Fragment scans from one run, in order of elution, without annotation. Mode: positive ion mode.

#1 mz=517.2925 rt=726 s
m/z (Th)            relative abundance
=======================================
145.8492            1
148.0169            2
148.0232            3
148.0294            3
148.0364            5
148.0430            3
148.0496            2
148.0557            1
148.0670            1
164.0318            1
175.9732            3
193.9835            1
193.9973            1
201.8324            1
203.1752            1
204.7825            1
216.9995            2
223.1285            1
244.0349            12
245.1730            1
257.8859            1
285.0622            1
302.2380            1
312.0970            1
384.7419            1
409.7010            1
412.8534            1
418.7968            1
446.2277            1
456.1029            1
486.3821            1
499.1568            1
517.2928            100

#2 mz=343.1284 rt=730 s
m/z (Th)            relative abundance
=======================================
173.0559            13
190.2139            19
205.8338            20
219.2351            19
238.9255            18
304.0757            19
343.1288            100

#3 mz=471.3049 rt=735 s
m/z (Th)            relative abundance
=======================================
127.9656            1
129.8251            1
140.0828            1
194.8784            1
200.1922            1
226.1260            1
238.0566            1
291.3211            1
311.7171            1
311.7355            1
324.9339            1
326.0244            1
343.1287            2
345.1271            1
412.8373            1
426.0814            1
471.2990            100

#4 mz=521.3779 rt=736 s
m/z (Th)            relative abundance
=======================================
156.0999            1
156.1063            1
170.8436            1
191.0986            1
219.2270            1
273.9819            1
307.0840            1
343.8015            1
355.3863            1
360.3477            1
363.2737            1
413.0438            1
417.7414            1
455.8732            1
481.2821            1
521.3764            100

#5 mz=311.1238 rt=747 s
m/z (Th)            relative abundance
=======================================
123.0779            5
131.1437            7
131.9824            6
142.9310            13
142.9370            99
209.8974            12
246.0467            7
248.7313            13
288.7035            13
307.3448            14
311.1235            100

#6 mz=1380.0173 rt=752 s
m/z (Th)            relative abundance
=======================================
216.1937            8
254.2818            2
266.2814            13
284.2920            15
464.4418            7
482.4523            100
500.4627            75
672.4983            4
690.5080            2

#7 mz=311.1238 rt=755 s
m/z (Th)            relative abundance
=======================================
122.8969            10
126.8650            10
141.9953            12
142.9373            89
148.0161            24
148.0218            36
148.0277            53
148.0341            100
148.0408            60
148.0465            47
148.0527            34
179.0340            15
208.8621            11
270.2763            32
296.2939            25
311.1231            79

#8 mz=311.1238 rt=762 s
m/z (Th)            relative abundance
=======================================
142.9369            90
167.8682            13
311.1236            100

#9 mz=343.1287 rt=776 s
m/z (Th)            relative abundance
=======================================
143.1108            11
147.0400            7
152.9873            7
162.0215            13
238.2046            7
245.8827            13
265.1340            10
271.1476            14
302.0759            17
343.1279            100

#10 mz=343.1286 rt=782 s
m/z (Th)            relative abundance
=======================================
122.0903            5
148.1250            10
149.9422            5
157.8367            8
168.8921            5
198.0912            5
240.2312            6
299.7912            10
327.8914            11
332.0094            11
343.1275            100

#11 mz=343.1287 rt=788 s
m/z (Th)            relative abundance
=======================================
121.8845            5
125.0856            5
160.0884            5
179.9720            5
218.0926            10
232.8397            9
239.0164            9
240.0277            5
261.0048            9
290.8932            9
302.0734            10
343.1274            100

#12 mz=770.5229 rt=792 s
m/z (Th)            relative abundance
=======================================
134.9290            2
144.1454            2
145.0976            2
148.0071            2
148.0181            4
148.0243            5
148.0299            7
148.0367            11
148.0427            5
148.0487            5
148.0547            4
307.0924            3
343.1271            3
381.3360            3
383.1369            10
401.8763            3
419.1035            3
439.1999            34
495.2614            100
543.6315            3
551.3236            68
587.6592            3
607.3855            68
609.3438            3
618.2592            2
632.8062            3
636.8932            3
652.0075            3
663.4476            97
685.4283            24
713.7709            3
731.3303            3
741.5655            3
761.9842            3

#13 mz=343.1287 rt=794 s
m/z (Th)            relative abundance
=======================================
120.8877            5
143.1052            5
248.0472            7
275.8154            10
281.0695            8
302.0770            12
333.9829            9
336.2845            8
343.1281            100

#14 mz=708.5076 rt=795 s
m/z (Th)            relative abundance
=======================================
327.0750            1
383.1369            6
439.1990            32
495.2611            100
551.3234            65
607.3856            63
663.4479            92
708.5042            7

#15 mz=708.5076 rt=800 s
m/z (Th)            relative abundance
=======================================
173.0630            1
258.1439            1
259.0915            1
349.1579            1
354.3579            1
374.9040            1
383.1365            8
390.2827            1
407.2634            1
421.2576            1
439.1991            34
484.4323            1
485.3726            1
495.2612            99
507.5923            1
522.7511            1
530.3717            1
532.4645            2
551.2715            1
551.3235            78
605.9425            1
607.3856            73
663.4479            100
667.5699            4
685.0490            1

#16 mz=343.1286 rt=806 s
m/z (Th)            relative abundance
=======================================
128.0007            7
143.9120            6
145.0008            6
170.0050            7
225.7774            12
292.0526            12
296.9662            12
298.9330            16
298.9541            12
302.0753            27
318.8466            14
321.3648            12
323.2401            13
327.9405            12
343.1285            100

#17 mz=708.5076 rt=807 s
m/z (Th)            relative abundance
=======================================
139.9431            1
144.9820            1
196.8740            1
213.0280            2
234.0703            2
234.2198            3
256.1837            2
263.0762            2
383.1364            7
391.7476            2
409.4609            3
411.2150            2
421.3710            3
439.1990            29
453.6602            2
495.2610            100
532.4652            3
551.3235            55
607.3858            66
663.4481            89
667.5702            11
708.4974            26

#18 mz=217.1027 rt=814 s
m/z (Th)            relative abundance
=======================================
123.1345            1
144.0378            2
145.0762            1
149.8758            1
153.9420            1
176.1243            4
201.0260            2
214.7694            2
217.1024            100

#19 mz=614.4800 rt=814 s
m/z (Th)            relative abundance
=======================================
127.9339            3
133.0846            77
147.9949            3
167.9642            4
172.0056            4
173.9729            6
177.1105            37
219.9194            6
234.8737            7
281.9874            6
283.8918            6
319.2782            7
350.9563            7
352.0108            7
370.4357            7
371.2253            11
372.1678            8
386.4347            7
390.4427            8
400.7828            7
415.2496            100
428.6898            7
440.8114            7
452.9949            7
459.5271            7
475.1574            7
494.7089            7
586.2697            6
614.4782            22

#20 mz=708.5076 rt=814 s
m/z (Th)            relative abundance
=======================================
148.0209            8
148.0269            9
148.0324            15
148.0392            11
148.0444            10
148.0507            7
244.9242            4
245.8567            4
280.2389            4
383.1371            9
385.7561            3
392.7774            4
403.8727            4
439.1990            32
458.0675            4
495.2613            100
505.0425            4
551.3233            69
557.2214            4
596.0042            4
598.7482            4
607.3854            64
660.7388            4
663.4484            96
667.5690            17
684.5032            3
708.4988            21

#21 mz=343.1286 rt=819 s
m/z (Th)            relative abundance
=======================================
142.1000            8
158.8679            8
161.9402            13
163.0636            14
255.0993            15
266.0494            10
266.9307            13
275.0398            16
275.0596            15
302.8929            15
343.1293            100

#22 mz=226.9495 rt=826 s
m/z (Th)            relative abundance
=======================================
157.1617            6
158.9623            100
169.8051            7
185.1048            18
188.0979            10
212.1280            9

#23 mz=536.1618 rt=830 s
m/z (Th)            relative abundance
=======================================
149.0433            9
167.0537            14
190.0692            3
221.0826            2
223.0612            4
225.0400            3
239.0923            7
254.2943            2
281.0482            12
283.0287            2
291.8024            2
297.0788            2
299.0587            100
309.8136            2
318.7889            7
322.0751            6
336.7993            3
344.9731            11
355.0679            2
359.0246            11
359.8148            2
363.7865            4
367.9887            3
381.7968            5
404.8124            4
408.7840            3
415.0328            23
426.7946            4
449.8104            2
471.7918            6
489.8019            9
494.8064            4
495.1994            2
503.1026            22
519.1370            5
536.1651            3

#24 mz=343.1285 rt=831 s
m/z (Th)            relative abundance
=======================================
125.9847            12
139.0008            6
143.9951            7
148.0200            7
148.0263            13
148.0328            19
148.0400            14
148.0462            11
148.0529            7
204.9311            8
219.8624            6
232.9254            10
237.1255            6
237.8724            26
240.2300            7
250.9357            8
253.0719            27
255.8827            100
255.9415            16
260.8882            36
268.8943            6
273.8925            8
276.0876            15
278.8980            68
279.0510            20
283.1293            7
291.9104            7
293.1104            12
296.8691            7
296.9685            7
297.0613            18
301.9137            53
302.0669            26
319.8863            6
319.9068            10
320.0771            11

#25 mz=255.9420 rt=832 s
m/z (Th)            relative abundance
=======================================
125.9848            7
130.9315            6
132.9014            44
145.1021            2
158.9260            81
167.0110            5
173.9274            11
176.9365            32
183.9350            4
186.9206            9
194.9469            10
199.9521            100
204.9088            4
204.9310            22
214.9155            8
214.9530            4
217.9626            22
222.9191            3
222.9412            20
227.9256            13
227.9467            51
232.9257            37
232.9386            5
240.9782            50
244.0497            3
245.9344            5
245.9574            27
250.9361            28
255.9414            74

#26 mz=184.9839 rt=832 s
m/z (Th)            relative abundance
=======================================
120.9638            9
125.9710            4
125.9850            4
126.9663            2
139.9865            80
140.9943            100
141.9819            1
141.9975            2
142.9814            1
143.9176            1
143.9576            4
143.9794            29
143.9953            4
156.9889            1
161.9679            11
167.0111            4
181.0127            2
182.0205            6
184.9836            15

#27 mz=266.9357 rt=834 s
m/z (Th)            relative abundance
=======================================
133.0996            6
141.0208            9
147.0790            5
156.8882            7
159.0313            6
161.0944            4
174.8988            17
182.0467            5
184.8830            5
185.0101            24
189.0891            4
192.9092            48
197.9141            4
202.8934            23
203.0206            48
203.1046            4
207.0993            5
208.0260            12
210.9195            30
215.9247            20
220.9038            100
221.0313            10
221.1152            6
225.9093            23
226.0363            33
231.1358            5
233.9355            10
238.9145            18
238.9407            6
243.9196            54
244.0465            6
249.1090            5
249.1466            6
249.1821            5
261.9303            6
266.9353            29

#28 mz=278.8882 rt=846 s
m/z (Th)            relative abundance
=======================================
121.1000            2
145.0993            2
149.0218            100
149.0947            2
159.0786            2
163.1097            2
165.8841            4
169.9309            8
170.9310            7
173.0942            4
175.9060            3
183.8948            3
191.1042            3
192.9468            2
203.9359            2
205.0840            2
211.8826            2
213.9206            9
214.9200            16
219.0548            6
219.0991            2
219.1352            2
219.8955            3
227.8773            6
231.9312            3
232.9307            3
236.9361            4
237.9057            16
237.9358            9
245.8870            2
255.8795            9
255.9159            3
260.9215            5
261.1456            2
273.8827            3
278.8905            4

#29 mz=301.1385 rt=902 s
m/z (Th)            relative abundance
=======================================
121.0083            4
121.0999            5
133.9234            5
142.0768            7
143.0835            5
147.1154            5
185.8537            5
195.1148            8
199.1116            8
213.1247            12
226.8905            9
254.8836            9
257.0442            11
259.9380            9
286.7348            8
287.1266            10
301.1386            100

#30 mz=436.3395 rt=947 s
m/z (Th)            relative abundance
=======================================
126.9319            4
137.9246            3
149.0218            100
149.9310            4
161.0663            7
167.0321            21
188.1334            7
193.1088            4
213.2307            7
244.9815            5
285.7270            7
412.9722            7

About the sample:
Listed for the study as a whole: Synechococcus, environmental samples
Mass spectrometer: Orbitrap Fusion
Preparation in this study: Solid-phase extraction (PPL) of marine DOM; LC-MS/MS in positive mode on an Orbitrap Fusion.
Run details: material: algal extract diluted in marine DOM; method: positive mode MS2, Orbitrap Fusion
Study: DOM Interlab-LCMS 2021 - lab20
